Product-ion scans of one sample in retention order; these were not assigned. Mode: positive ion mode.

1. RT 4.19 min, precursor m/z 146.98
> 123.9644 (100)
> 105.9540 (16)
> 124.0150 (12)
> 84.9601 (5)
> 146.9801 (3)
> 91.0547 (3)
> 119.0856 (2)

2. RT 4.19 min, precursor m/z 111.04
> 88.0047 (100)
> 97.0099 (33)
> 87.0046 (9)
> 93.0704 (4)

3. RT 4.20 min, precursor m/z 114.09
> 114.0916 (100)
> 90.9482 (79)
> 108.9586 (6)
> 96.0811 (4)
> 91.0016 (4)
> 91.0579 (2)

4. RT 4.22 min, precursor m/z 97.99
> 87.0045 (100)
> 90.9481 (13)
> 96.0098 (6)
> 86.0070 (4)

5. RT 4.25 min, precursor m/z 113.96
> 90.9482 (100)
> 113.9639 (69)
> 91.0015 (8)
> 96.0810 (7)
> 108.9587 (5)
> 91.0580 (2)

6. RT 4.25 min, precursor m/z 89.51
> 87.0045 (100)
> 87.5062 (3)

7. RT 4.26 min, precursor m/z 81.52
> 81.0176 (100)
> 81.0704 (85)
> 81.0451 (8)

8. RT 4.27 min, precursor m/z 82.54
> 80.0350 (100)

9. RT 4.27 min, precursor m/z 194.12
> 194.1174 (100)
> 135.0440 (35)
> 170.9730 (30)
> 141.9702 (23)
> 82.9337 (2)
> 142.9779 (2)
> 152.9630 (2)
> 118.9540 (2)
> 147.9574 (1)
> 156.9560 (1)
> 129.0361 (1)

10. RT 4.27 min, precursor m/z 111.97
> 89.0024 (100)
> 98.0076 (34)
> 88.9528 (16)
> 111.9686 (13)
> 88.0046 (8)
> 107.0009 (4)
> 97.0100 (2)

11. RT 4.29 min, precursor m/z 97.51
> 86.0069 (100)
> 90.9484 (3)
> 87.9690 (3)

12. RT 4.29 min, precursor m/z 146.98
> 123.9644 (100)
> 105.9540 (14)
> 124.0150 (11)
> 84.9603 (4)
> 119.0857 (3)
> 91.0547 (3)

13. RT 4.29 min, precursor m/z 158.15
> 158.1539 (100)
> 102.0917 (26)
> 125.0027 (16)
> 106.9922 (16)
> 97.0080 (5)
> 84.9603 (1)
> 88.0762 (1)
> 111.9684 (1)
> 138.0391 (1)

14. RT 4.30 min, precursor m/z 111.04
> 88.0047 (100)
> 97.0099 (40)
> 87.0045 (12)
> 93.0704 (2)

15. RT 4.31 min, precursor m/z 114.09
> 114.0915 (100)
> 90.9482 (80)
> 91.0015 (6)
> 108.9588 (5)
> 96.0811 (4)
> 81.9962 (4)
> 91.0578 (3)

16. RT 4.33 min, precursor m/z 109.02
> 86.0070 (100)
> 81.0705 (21)
> 95.0119 (3)
> 88.9529 (3)

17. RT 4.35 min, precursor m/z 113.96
> 90.9482 (100)
> 113.9639 (60)
> 91.0015 (13)
> 96.0811 (6)
> 81.9962 (5)
> 108.9584 (5)

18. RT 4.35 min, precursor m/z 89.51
> 87.0045 (100)
> 87.5060 (4)

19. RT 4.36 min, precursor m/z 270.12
> 252.1146 (100)
> 212.0835 (59)
> 176.1433 (45)
> 184.0524 (9)
> 194.0727 (7)

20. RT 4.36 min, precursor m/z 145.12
> 121.9663 (100)
> 122.0193 (29)
> 103.9559 (15)
> 84.9602 (3)

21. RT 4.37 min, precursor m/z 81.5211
> 81.0704 (100)
> 81.0176 (95)
> 81.0453 (10)
> 80.9784 (5)

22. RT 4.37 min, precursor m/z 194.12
> 194.1175 (100)
> 170.9730 (36)
> 135.0440 (35)
> 141.9703 (25)
> 156.9566 (3)
> 82.9339 (2)
> 107.0490 (2)
> 91.9717 (2)
> 142.9777 (2)
> 188.9240 (2)
> 152.9624 (2)
> 164.1856 (1)
> 148.0132 (1)

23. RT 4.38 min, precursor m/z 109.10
> 86.0070 (100)
> 109.1014 (72)
> 81.0704 (22)
> 95.0123 (4)
> 107.0860 (2)
> 91.0544 (2)

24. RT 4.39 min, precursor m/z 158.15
> 158.1539 (100)
> 102.0918 (24)
> 125.0027 (17)
> 106.9923 (14)
> 97.0081 (5)
> 84.9602 (2)
> 111.9686 (1)

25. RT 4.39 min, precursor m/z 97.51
> 86.0070 (100)
> 88.9530 (7)
> 95.0121 (5)
> 90.9481 (5)

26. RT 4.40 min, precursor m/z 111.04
> 88.0047 (100)
> 97.0099 (34)
> 87.0047 (12)
> 93.0704 (6)

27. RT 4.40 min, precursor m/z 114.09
> 114.0916 (100)
> 90.9482 (74)
> 91.0015 (7)
> 108.9586 (4)
> 96.0812 (4)

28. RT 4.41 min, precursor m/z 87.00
> 87.0446 (100)
> 87.0046 (76)
> 87.0558 (24)
> 87.0921 (7)

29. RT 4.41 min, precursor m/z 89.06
> 87.0045 (100)

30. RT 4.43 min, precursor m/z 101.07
> 83.0497 (100)
> 89.0022 (29)
> 101.0713 (25)
> 98.0079 (18)
> 90.0012 (8)
> 84.0895 (7)
> 99.0064 (5)
> 88.9970 (5)

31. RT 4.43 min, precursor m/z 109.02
> 86.0070 (100)
> 81.0702 (21)
> 95.0121 (3)
> 81.0338 (2)

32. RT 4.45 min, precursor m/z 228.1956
> 95.0859 (100)
> 175.1480 (68)
> 109.1014 (63)
> 83.0861 (36)
> 81.0704 (34)
> 97.1016 (30)
> 133.1012 (25)
> 193.1586 (22)
> 119.0858 (20)
> 111.0807 (13)
> 93.0703 (12)
> 151.1479 (12)
> 147.1166 (12)
> 137.0962 (11)

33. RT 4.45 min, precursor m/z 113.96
> 90.9482 (100)
> 113.9639 (68)
> 96.0811 (6)
> 91.0017 (6)
> 108.9585 (3)
> 91.0579 (2)

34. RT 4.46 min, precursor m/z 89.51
> 87.0046 (100)
> 87.5059 (2)

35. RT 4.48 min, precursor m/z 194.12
> 194.1175 (100)
> 135.0441 (39)
> 170.9729 (32)
> 141.9703 (23)
> 156.9577 (2)
> 142.9779 (2)
> 82.9334 (2)
> 152.9623 (2)
> 118.9552 (1)
> 113.9647 (1)
> 147.9563 (1)
> 107.0496 (1)

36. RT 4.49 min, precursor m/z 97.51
> 86.0068 (100)
> 88.9529 (7)
> 90.9482 (4)

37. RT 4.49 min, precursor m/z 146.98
> 123.9645 (100)
> 105.9541 (13)
> 124.0152 (10)
> 146.9803 (3)
> 119.0857 (3)
> 84.9601 (2)

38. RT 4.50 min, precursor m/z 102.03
> 88.0237 (100)
> 97.0081 (14)
> 91.0016 (3)
> 90.0011 (2)

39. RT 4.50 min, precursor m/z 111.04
> 88.0047 (100)
> 97.0100 (33)
> 87.0046 (12)
> 93.0703 (4)

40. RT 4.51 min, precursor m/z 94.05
> 82.0144 (100)
> 80.0350 (24)
> 83.0154 (4)
> 85.0159 (2)

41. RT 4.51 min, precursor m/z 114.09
> 114.0915 (100)
> 90.9481 (82)
> 108.9584 (5)
> 96.0810 (4)
> 91.0016 (3)
> 91.0577 (2)

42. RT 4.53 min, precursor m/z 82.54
> 80.0350 (100)

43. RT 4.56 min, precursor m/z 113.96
> 90.9482 (100)
> 113.9639 (54)
> 91.0015 (9)
> 96.0812 (6)
> 108.9586 (5)
> 91.0578 (4)

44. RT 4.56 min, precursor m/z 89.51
> 87.0046 (100)
> 87.5060 (2)

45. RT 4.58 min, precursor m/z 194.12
> 194.1175 (100)
> 135.0441 (34)
> 170.9730 (30)
> 141.9704 (23)
> 82.9336 (5)
> 142.9779 (2)
> 152.9623 (2)
> 107.0497 (1)
> 103.0089 (1)

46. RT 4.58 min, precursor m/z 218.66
> 191.0590 (100)
> 172.9427 (99)
> 203.1425 (90)
> 141.0007 (50)
> 195.9436 (28)
> 154.9316 (25)
> 84.9605 (23)
> 138.8763 (20)

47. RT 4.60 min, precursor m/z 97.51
> 86.0070 (100)
> 90.9484 (6)
> 95.0120 (4)

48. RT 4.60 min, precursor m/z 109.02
> 86.0070 (100)
> 81.0705 (25)
> 84.0102 (3)
> 105.0479 (2)

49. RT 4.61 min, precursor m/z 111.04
> 88.0047 (100)
> 97.0099 (32)
> 87.0046 (14)
> 93.0703 (3)

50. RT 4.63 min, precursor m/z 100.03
> 88.0047 (100)
> 83.0862 (98)
> 89.0025 (78)
> 86.0040 (32)
> 97.0099 (30)
> 98.0076 (18)
> 82.0738 (4)

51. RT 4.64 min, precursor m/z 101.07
> 83.0497 (100)
> 89.0025 (35)
> 101.0715 (19)
> 90.0015 (5)
> 84.0896 (3)
> 80.8676 (3)
> 83.9176 (3)

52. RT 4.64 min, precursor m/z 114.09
> 114.0916 (100)
> 90.9482 (84)
> 91.0016 (7)
> 108.9584 (5)
> 96.0812 (4)

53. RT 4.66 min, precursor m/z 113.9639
> 90.9482 (100)
> 113.9639 (58)
> 108.9586 (7)
> 91.0015 (7)
> 96.0812 (4)
> 91.0579 (3)
> 81.9965 (2)

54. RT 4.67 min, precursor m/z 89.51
> 87.0046 (100)
> 87.5064 (3)

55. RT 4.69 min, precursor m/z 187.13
> 88.0221 (100)
> 187.1264 (62)
> 84.9602 (16)
> 116.9519 (14)
> 83.0861 (13)
> 128.9507 (10)
> 105.9351 (6)
> 123.9454 (6)
> 163.9397 (6)
> 163.9086 (6)
> 159.0066 (5)
> 91.9757 (5)
> 111.0446 (5)
> 90.9480 (4)

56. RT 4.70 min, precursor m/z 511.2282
> 164.0341 (100)
> 127.0754 (86)
> 237.0868 (37)
> 136.0391 (28)
> 102.0553 (16)
> 265.0819 (14)
> 182.0447 (9)
> 209.0919 (9)
> 120.0658 (7)
> 219.0755 (7)
> 283.0924 (3)
> 81.0706 (3)

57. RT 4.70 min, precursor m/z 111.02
> 88.0047 (100)
> 97.0100 (36)
> 87.0046 (15)
> 93.0703 (4)

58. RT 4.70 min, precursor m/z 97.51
> 86.0071 (100)
> 90.9483 (9)
> 88.9529 (7)

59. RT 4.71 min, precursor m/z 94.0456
> 82.0143 (100)
> 80.0350 (21)
> 83.0153 (5)
> 94.0417 (2)

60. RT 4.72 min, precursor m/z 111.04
> 88.0047 (100)
> 97.0099 (30)
> 87.0045 (12)
> 93.0702 (3)

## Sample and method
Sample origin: Streptomyces albus
Mass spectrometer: Q Exactive
Preparation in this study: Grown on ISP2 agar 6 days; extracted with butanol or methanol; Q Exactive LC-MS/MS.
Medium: ISP2 agar
Time: 6 days
Strain: J1074
Title: Streptomyces albus J1074
